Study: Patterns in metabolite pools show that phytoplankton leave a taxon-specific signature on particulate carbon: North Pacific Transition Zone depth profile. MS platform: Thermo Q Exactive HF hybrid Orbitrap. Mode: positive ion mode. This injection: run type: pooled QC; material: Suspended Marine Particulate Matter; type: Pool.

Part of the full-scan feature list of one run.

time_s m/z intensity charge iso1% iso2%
474 141.031 8.8e5 - - -
474 118.065 2.6e5 - - -
475 205.097 6.9e5 - - -
478 188.071 5.7e5 1 13 -
478 269.088 4.2e5 - - -
478 424.186 3.3e5 - - -
479 94.066 4.9e5 - - -
479 593.146 2.5e5 1 29 -
480 139.052 3.2e5 - - -
480 138.055 7.8e7 1 8 -
481 257.153 4.0e5 - - -
486 90.092 7.6e5 - - -
488 176.128 2.0e6 1 9 -
490 347.145 3.1e6 1 15 3
493 455.181 4.2e5 1 19 -
494 112.051 1.3e6 1 4 4
494 244.093 7.0e5 1 12 -
495 148.097 2.6e6 1 6 -
495 175.108 1.4e6 1 7 -
495 158.081 4.5e5 1 7 -
495 160.133 2.4e5 - - -
497 143.082 1.2e7 1 7 -
497 97.077 1.0e6 1 5 -
498 61.040 1.0e6 - - -
499 174.113 2.4e5 - - -
500 176.092 5.0e5 - - -
500 131.118 2.9e5 - - -
501 171.113 4.7e6 1 10 -
501 129.102 3.6e5 - - -
501 339.621 2.9e5 - - -
502 122.081 3.4e6 1 4 -
502 104.071 3.3e6 - - -
502 333.169 9.5e5 1 13 -
502 114.092 5.1e5 - - -
504 170.118 3.4e5 - - -
504 123.028 2.6e5 - - -
505 152.057 1.7e7 1 5 -
505 157.097 1.3e6 1 8 -
505 656.253 8.2e5 1 29 13
505 153.054 3.3e5 - - -
